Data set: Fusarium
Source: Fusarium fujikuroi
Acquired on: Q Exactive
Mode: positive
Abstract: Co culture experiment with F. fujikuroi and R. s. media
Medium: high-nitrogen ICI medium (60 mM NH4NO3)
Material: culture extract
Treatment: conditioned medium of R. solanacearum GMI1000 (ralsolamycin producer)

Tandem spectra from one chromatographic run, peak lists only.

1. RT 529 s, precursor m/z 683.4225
1) '136.0762': 31
2) '162.0551': 13
3) '240.2687': 100
4) '241.2720': 19
5) '245.0921': 6
6) '267.0979': 13
7) '303.0980': 16
8) '337.2528': 4
9) '412.2840': 5

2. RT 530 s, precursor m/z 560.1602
1) '102.0380': 5
2) '118.0327': 6
3) '148.0429': 49
4) '165.0549': 38
5) '190.0536': 5
6) '203.0705': 19
7) '231.0653': 17
8) '277.0710': 11
9) '470.2883': 100
10) '471.2916': 63
11) '472.2949': 12

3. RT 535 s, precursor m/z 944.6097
1) '76.0403': 6
2) '158.0813': 5
3) '209.1328': 6
4) '227.1431': 9
5) '319.2424': 19
6) '320.2460': 5
7) '337.2528': 53
8) '338.2561': 13
9) '412.2847': 100
10) '413.2879': 29

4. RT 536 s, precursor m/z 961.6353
1) '319.2425': 9
2) '337.2527': 33
3) '338.2563': 8
4) '412.2848': 100
5) '413.2881': 28
6) '430.2951': 7
7) '500.3006': 9

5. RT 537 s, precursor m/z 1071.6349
1) '76.0403': 6
2) '158.0812': 6
3) '209.1329': 8
4) '227.1432': 9
5) '319.2423': 21
6) '320.2460': 5
7) '337.2527': 56
8) '338.2562': 14
9) '412.2846': 100
10) '413.2880': 27

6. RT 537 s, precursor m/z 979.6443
1) '319.2426': 7
2) '337.2529': 29
3) '338.2557': 7
4) '412.2848': 100
5) '413.2881': 29
6) '430.2956': 9
7) '500.3015': 11
8) '501.3056': 4
9) '518.3121': 4

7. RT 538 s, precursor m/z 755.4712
1) '241.1949': 6
2) '245.1540': 6
3) '255.1380': 12
4) '255.1743': 11
5) '273.1848': 30
6) '274.1886': 6
7) '283.1694': 65
8) '284.1725': 13
9) '285.1851': 7
10) '301.1799': 46
11) '302.1837': 9
12) '311.1644': 60
13) '312.1677': 14
14) '319.2425': 5
15) '329.1749': 38
16) '330.1782': 10
17) '337.2524': 9
18) '346.1992': 7
19) '347.1852': 24
20) '355.2632': 100
21) '356.2666': 27
22) '373.2737': 13

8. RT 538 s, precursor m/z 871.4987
1) '355.2634': 29
2) '356.2658': 8
3) '407.1707': 7
4) '408.1750': 14
5) '409.1823': 99
6) '410.1857': 24
7) '412.2848': 8
8) '425.1758': 7
9) '426.1859': 30
10) '427.1929': 100
11) '428.1958': 28
12) '429.1945': 10
13) '444.1965': 21
14) '445.2011': 79
15) '446.2061': 19
16) '447.2039': 15
17) '462.2067': 23
18) '463.2136': 58
19) '464.2175': 17
20) '465.2102': 9
21) '481.2253': 8
22) '871.5003': 10

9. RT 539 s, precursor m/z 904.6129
1) '337.2525': 7
2) '355.2633': 100
3) '356.2664': 25
4) '373.2737': 17
5) '374.2766': 4

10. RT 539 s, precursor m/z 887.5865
1) '245.1537': 5
2) '319.2420': 5
3) '337.2522': 8
4) '339.2899': 9
5) '353.2480': 6
6) '355.2632': 100
7) '356.2665': 29
8) '373.2740': 11

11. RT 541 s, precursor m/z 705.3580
1) '134.0970': 100
2) '135.1004': 9
3) '234.1490': 16
4) '262.1439': 21
5) '355.2633': 11

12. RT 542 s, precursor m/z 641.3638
1) '76.0403': 10
2) '158.0816': 8
3) '209.1321': 14
4) '213.1640': 6
5) '227.1431': 14
6) '227.1779': 5
7) '319.2423': 27
8) '320.2457': 9
9) '322.2124': 6
10) '337.2529': 67
11) '338.2560': 18
12) '355.2639': 6
13) '412.2847': 100
14) '413.2880': 29
15) '414.2918': 5
16) '421.2803': 4

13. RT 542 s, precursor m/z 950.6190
1) '337.2529': 7
2) '355.2633': 100
3) '356.2665': 26
4) '373.2739': 14
5) '374.2781': 4
6) '489.2856': 4

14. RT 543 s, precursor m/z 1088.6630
1) '319.2422': 9
2) '337.2528': 34
3) '338.2561': 8
4) '412.2848': 100
5) '413.2880': 24
6) '430.2945': 6
7) '500.3012': 7

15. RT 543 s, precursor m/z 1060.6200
1) '76.0403': 7
2) '158.0812': 5
3) '209.1332': 9
4) '213.1651': 4
5) '227.1432': 10
6) '319.2424': 25
7) '320.2465': 5
8) '337.2527': 60
9) '338.2564': 14
10) '355.2627': 7
11) '412.2848': 100
12) '413.2881': 30
13) '452.2767': 5
14) '470.2878': 12
15) '471.2910': 4
16) '645.3937': 5

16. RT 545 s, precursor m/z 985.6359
1) '76.0403': 7
2) '158.0814': 6
3) '209.1329': 8
4) '213.1638': 4
5) '227.1431': 10
6) '319.2423': 23
7) '320.2455': 5
8) '337.2527': 59
9) '338.2560': 14
10) '412.2846': 100
11) '413.2880': 28
12) '414.2967': 4

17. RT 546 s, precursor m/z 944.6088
1) '76.0404': 6
2) '158.0813': 7
3) '209.1329': 6
4) '227.1435': 8
5) '319.2422': 21
6) '320.2458': 5
7) '337.2529': 55
8) '338.2560': 17
9) '355.2630': 7
10) '412.2848': 100
11) '413.2881': 34
12) '414.2978': 11

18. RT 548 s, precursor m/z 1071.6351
1) '76.0403': 6
2) '158.0813': 6
3) '209.1330': 8
4) '227.1431': 9
5) '319.2423': 22
6) '320.2460': 5
7) '337.2527': 58
8) '338.2560': 14
9) '412.2847': 100
10) '413.2880': 28

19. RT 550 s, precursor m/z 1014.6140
1) '76.0404': 6
2) '158.0811': 7
3) '209.1326': 8
4) '213.1638': 5
5) '227.1433': 10
6) '319.2425': 24
7) '320.2456': 7
8) '337.2528': 60
9) '338.2563': 16
10) '339.2933': 5
11) '355.2627': 4
12) '412.2846': 100
13) '413.2881': 29
14) '414.2941': 4

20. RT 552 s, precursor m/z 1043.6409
1) '76.0403': 5
2) '158.0813': 5
3) '209.1328': 7
4) '227.1433': 9
5) '319.2423': 21
6) '320.2455': 5
7) '337.2528': 56
8) '338.2560': 14
9) '412.2847': 100
10) '413.2879': 28

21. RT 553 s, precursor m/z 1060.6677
1) '319.2423': 8
2) '337.2528': 31
3) '338.2560': 7
4) '412.2847': 100
5) '413.2879': 28
6) '430.2954': 7
7) '472.3058': 7

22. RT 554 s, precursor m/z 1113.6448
1) '158.0813': 8
2) '209.1328': 9
3) '213.1640': 6
4) '227.1434': 11
5) '319.2422': 25
6) '320.2454': 6
7) '337.2528': 63
8) '338.2563': 15
9) '412.2848': 100
10) '413.2879': 29
11) '470.2905': 7

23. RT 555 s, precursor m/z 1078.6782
1) '319.2425': 7
2) '337.2527': 28
3) '338.2567': 7
4) '412.2847': 100
5) '413.2881': 28
6) '430.2953': 8
7) '472.3065': 7

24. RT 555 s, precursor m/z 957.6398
1) '76.0402': 5
2) '158.0816': 6
3) '209.1337': 5
4) '227.1430': 6
5) '319.2422': 19
6) '320.2470': 5
7) '337.2527': 49
8) '338.2561': 11
9) '355.2643': 8
10) '412.2849': 100
11) '413.2882': 27
12) '414.2920': 5
13) '472.3037': 4

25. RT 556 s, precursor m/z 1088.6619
1) '319.2422': 11
2) '337.2529': 37
3) '338.2561': 10
4) '412.2848': 100
5) '413.2881': 28
6) '430.2961': 5
7) '474.2643': 5
8) '500.3010': 7

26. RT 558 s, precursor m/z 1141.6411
1) '158.0813': 7
2) '199.1483': 5
3) '209.1330': 10
4) '213.1637': 6
5) '227.1430': 13
6) '319.2423': 26
7) '320.2451': 6
8) '337.2527': 58
9) '338.2560': 16
10) '412.2846': 100
11) '413.2881': 24

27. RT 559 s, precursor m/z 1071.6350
1) '76.0403': 6
2) '158.0815': 6
3) '209.1326': 7
4) '213.1639': 4
5) '227.1432': 9
6) '319.2423': 21
7) '320.2453': 5
8) '337.2527': 56
9) '338.2560': 14
10) '412.2847': 100
11) '413.2879': 27

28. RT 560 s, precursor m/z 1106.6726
1) '319.2421': 10
2) '337.2527': 33
3) '338.2558': 8
4) '412.2847': 100
5) '413.2878': 27
6) '430.2951': 6
7) '470.2881': 6
8) '500.3014': 9

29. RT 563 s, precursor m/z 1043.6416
1) '76.0402': 5
2) '158.0814': 6
3) '209.1329': 7
4) '227.1435': 9
5) '319.2423': 22
6) '337.2527': 56
7) '338.2560': 15
8) '412.2847': 100
9) '413.2880': 28
10) '505.2233': 4

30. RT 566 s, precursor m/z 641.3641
1) '76.0403': 8
2) '158.0815': 8
3) '199.1482': 5
4) '209.1331': 10
5) '213.1642': 7
6) '227.1430': 14
7) '227.1774': 4
8) '319.2423': 27
9) '320.2455': 7
10) '337.2528': 70
11) '338.2562': 18
12) '355.2622': 5
13) '412.2846': 100
14) '413.2879': 31
15) '500.2991': 4

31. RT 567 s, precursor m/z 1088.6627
1) '319.2422': 11
2) '337.2527': 36
3) '338.2560': 9
4) '412.2846': 100
5) '413.2879': 27
6) '430.2952': 7
7) '500.3005': 7

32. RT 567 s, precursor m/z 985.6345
1) '76.0403': 8
2) '158.0813': 8
3) '209.1326': 8
4) '213.1640': 4
5) '227.1430': 9
6) '319.2422': 21
7) '320.2466': 5
8) '321.2575': 5
9) '337.2527': 56
10) '338.2560': 14
11) '339.2680': 11
12) '412.2846': 100
13) '413.2879': 28
14) '414.2998': 54
15) '415.3035': 15

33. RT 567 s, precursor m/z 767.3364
1) '89.0428': 20
2) '135.0809': 100
3) '136.0842': 7
4) '173.0964': 11
5) '191.1070': 16
6) '227.0834': 38
7) '228.0863': 4
8) '229.0804': 6
9) '325.1800': 10
10) '511.2246': 12
11) '767.3375': 19

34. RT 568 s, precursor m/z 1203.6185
1) '313.1306': 27
2) '364.2122': 29
3) '407.1682': 16
4) '422.1837': 14
5) '435.2312': 18
6) '449.2149': 11
7) '461.2164': 31
8) '470.2878': 66
9) '471.2915': 16
10) '493.2207': 12
11) '507.2219': 22
12) '508.2298': 21
13) '536.2228': 15
14) '550.2956': 46
15) '551.2991': 15
16) '594.2821': 53
17) '595.2849': 18
18) '637.2856': 13
19) '638.2945': 68
20) '639.2966': 21
21) '668.3049': 100
22) '669.3083': 40

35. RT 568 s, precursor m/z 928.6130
1) '76.0403': 5
2) '321.2577': 8
3) '339.2659': 18
4) '340.2715': 6
5) '414.3002': 100
6) '415.3034': 32

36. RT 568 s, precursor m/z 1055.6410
1) '76.0403': 10
2) '158.0814': 10
3) '209.1329': 8
4) '213.1640': 5
5) '227.1433': 12
6) '227.1784': 4
7) '319.2424': 24
8) '320.2467': 6
9) '321.2583': 6
10) '337.2527': 64
11) '338.2563': 15
12) '339.2679': 14
13) '412.2846': 100
14) '413.2881': 27
15) '414.3001': 55
16) '415.3033': 16

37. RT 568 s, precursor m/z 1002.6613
1) '319.2423': 10
2) '337.2527': 35
3) '338.2560': 8
4) '412.2845': 100
5) '413.2879': 28
6) '414.2991': 13
7) '430.2953': 6
8) '500.3008': 8

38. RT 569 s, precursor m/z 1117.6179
1) '313.1310': 30
2) '314.1371': 14
3) '364.2118': 32
4) '407.1691': 20
5) '412.2849': 13
6) '422.1835': 17
7) '435.2407': 22
8) '449.2165': 14
9) '461.2155': 32
10) '462.2207': 14
11) '493.2205': 14
12) '507.2222': 29
13) '508.2287': 22
14) '536.2230': 21
15) '550.2960': 56
16) '551.2999': 16
17) '594.2817': 58
18) '595.2829': 19
19) '638.2941': 70
20) '639.2978': 27
21) '668.3054': 100
22) '669.3083': 42

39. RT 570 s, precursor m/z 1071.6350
1) '76.0403': 5
2) '158.0813': 7
3) '209.1327': 8
4) '213.1641': 4
5) '227.1432': 10
6) '319.2421': 22
7) '320.2455': 6
8) '337.2527': 58
9) '338.2560': 15
10) '412.2846': 100
11) '413.2880': 29

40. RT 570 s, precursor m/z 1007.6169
1) '470.2877': 100
2) '471.2910': 29
3) '558.3039': 14
4) '559.3080': 5

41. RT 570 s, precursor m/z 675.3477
1) '134.0970': 100
2) '135.1003': 9
3) '234.1488': 16
4) '262.1439': 18

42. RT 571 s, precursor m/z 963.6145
1) '84.0817': 9
2) '282.2793': 30
3) '283.2831': 6
4) '300.2900': 40
5) '301.2930': 8
6) '318.3007': 100
7) '319.3038': 19
8) '414.3007': 10

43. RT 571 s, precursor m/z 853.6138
1) '60.0455': 35
2) '282.2792': 15
3) '300.2899': 26
4) '301.2933': 5
5) '318.3006': 100
6) '319.3039': 20

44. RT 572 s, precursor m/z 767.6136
1) '60.0455': 37
2) '135.0809': 9
3) '282.2794': 15
4) '300.2900': 27
5) '301.2935': 5
6) '318.3006': 100
7) '319.3039': 20

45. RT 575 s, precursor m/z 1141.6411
1) '158.0814': 7
2) '209.1331': 11
3) '213.1642': 6
4) '227.1434': 13
5) '319.2423': 26
6) '320.2454': 6
7) '337.2529': 65
8) '338.2564': 15
9) '412.2849': 100
10) '413.2882': 28

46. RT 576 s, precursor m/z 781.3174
1) '75.0273': 6
2) '107.0496': 5
3) '135.0809': 100
4) '136.0842': 7
5) '173.0963': 10
6) '191.1071': 17
7) '227.0835': 44
8) '228.0866': 5
9) '229.0806': 7
10) '325.1801': 11
11) '511.2244': 11
12) '781.3162': 4

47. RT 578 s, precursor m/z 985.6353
1) '76.0403': 8
2) '158.0813': 7
3) '209.1328': 8
4) '213.1637': 4
5) '227.1433': 8
6) '319.2422': 22
7) '320.2461': 7
8) '337.2526': 58
9) '338.2560': 18
10) '339.2675': 8
11) '412.2845': 100
12) '413.2880': 37
13) '414.2997': 39
14) '415.3034': 10
15) '430.2943': 4

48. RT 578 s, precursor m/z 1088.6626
1) '319.2421': 10
2) '337.2526': 35
3) '338.2560': 9
4) '412.2845': 100
5) '413.2878': 27
6) '430.2949': 6
7) '500.3011': 7

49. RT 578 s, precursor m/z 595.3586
1) '60.0568': 4
2) '76.0403': 12
3) '117.0551': 7
4) '158.0814': 10
5) '173.0965': 4
6) '199.1482': 4
7) '209.1335': 11
8) '213.1638': 7
9) '227.1434': 13
10) '227.1780': 5
11) '319.2421': 28
12) '320.2462': 7
13) '337.2528': 66
14) '338.2563': 19
15) '339.2659': 4
16) '355.2627': 8
17) '412.2847': 100
18) '413.2880': 28
19) '414.2969': 10
20) '506.2259': 5

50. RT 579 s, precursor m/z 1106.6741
1) '319.2424': 10
2) '337.2527': 36
3) '338.2558': 8
4) '412.2847': 100
5) '413.2879': 30
6) '430.2949': 7
7) '470.2877': 9
8) '500.3005': 8

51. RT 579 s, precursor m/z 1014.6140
1) '76.0402': 8
2) '158.0813': 8
3) '209.1327': 8
4) '213.1647': 4
5) '227.1431': 11
6) '319.2420': 23
7) '320.2467': 7
8) '337.2527': 63
9) '338.2561': 19
10) '339.2920': 7
11) '369.0602': 10
12) '412.2847': 100
13) '413.2882': 32
14) '414.2930': 6

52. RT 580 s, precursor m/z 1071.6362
1) '76.0403': 5
2) '158.0813': 7
3) '209.1327': 8
4) '227.1433': 9
5) '319.2421': 22
6) '320.2458': 5
7) '337.2527': 58
8) '338.2561': 13
9) '412.2846': 100
10) '413.2879': 28

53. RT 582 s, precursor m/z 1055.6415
1) '76.0404': 10
2) '158.0812': 10
3) '209.1327': 9
4) '213.1633': 5
5) '227.1432': 11
6) '227.1791': 4
7) '319.2423': 20
8) '320.2472': 6
9) '321.2566': 6
10) '337.2529': 59
11) '338.2556': 14
12) '339.2675': 11
13) '412.2846': 100
14) '413.2877': 28
15) '414.2995': 48
16) '415.3030': 13
17) '470.2878': 14

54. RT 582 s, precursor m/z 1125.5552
1) '337.2524': 11
2) '412.2847': 21
3) '413.2871': 5
4) '465.1966': 5
5) '466.2032': 13
6) '470.2893': 8
7) '483.2068': 17
8) '484.2135': 22
9) '485.2169': 5
10) '486.2564': 6
11) '501.2206': 10
12) '502.2250': 100
13) '503.2280': 28
14) '504.2234': 8

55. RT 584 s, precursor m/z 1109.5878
1) '319.2425': 5
2) '337.2530': 15
3) '338.2556': 11
4) '412.2848': 36
5) '413.2883': 33
6) '414.2912': 9
7) '470.2880': 33
8) '471.2915': 7
9) '484.3036': 8
10) '485.3071': 4
11) '486.2543': 100
12) '487.2568': 26
13) '502.2271': 5
14) '504.2643': 25
15) '505.2681': 7
16) '574.2769': 12

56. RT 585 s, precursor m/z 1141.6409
1) '158.0814': 8
2) '209.1329': 10
3) '213.1641': 5
4) '227.1433': 12
5) '319.2423': 27
6) '320.2460': 6
7) '337.2529': 65
8) '338.2561': 16
9) '412.2849': 100
10) '413.2881': 27

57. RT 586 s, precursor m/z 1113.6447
1) '158.0814': 8
2) '209.1328': 11
3) '213.1641': 5
4) '227.1433': 11
5) '319.2422': 28
6) '320.2472': 5
7) '337.2529': 66
8) '338.2561': 14
9) '412.2848': 100
10) '413.2881': 31
11) '414.2977': 5
12) '470.2882': 50
13) '471.2910': 25
14) '472.2926': 5
15) '474.2643': 18
16) '486.2550': 10
17) '487.2577': 9
18) '488.2606': 8
19) '490.2467': 5
20) '492.2712': 6
21) '558.3058': 8
22) '847.5200': 7

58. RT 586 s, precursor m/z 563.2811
1) '158.0813': 8
2) '209.1326': 10
3) '213.1640': 6
4) '227.1433': 13
5) '319.2423': 24
6) '320.2457': 6
7) '337.2529': 57
8) '338.2559': 12
9) '412.2848': 88
10) '413.2884': 26
11) '414.2969': 5
12) '466.2043': 20
13) '467.2073': 5
14) '484.2146': 26
15) '485.2175': 8
16) '486.2643': 9
17) '501.2285': 5
18) '502.2249': 100
19) '503.2283': 34
20) '504.2251': 22
21) '505.2238': 18
22) '506.2241': 5

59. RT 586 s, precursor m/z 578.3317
1) '76.0403': 20
2) '85.0657': 4
3) '107.0864': 5
4) '158.0814': 18
5) '159.1169': 6
6) '199.1485': 9
7) '209.1331': 23
8) '211.1483': 5
9) '213.1640': 14
10) '225.1636': 5
11) '227.1432': 28
12) '227.1780': 9
13) '241.1957': 6
14) '319.2424': 43
15) '320.2467': 10
16) '337.2528': 89
17) '338.2560': 21
18) '412.2849': 100
19) '413.2878': 23
20) '470.2877': 10
21) '471.2878': 7
22) '474.2676': 4

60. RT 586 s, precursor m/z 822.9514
1) '319.2420': 9
2) '337.2526': 27
3) '338.2563': 6
4) '412.2847': 57
5) '413.2880': 18
6) '486.2527': 100
7) '487.2561': 33
8) '488.2585': 7
9) '504.2642': 28
10) '505.2680': 9
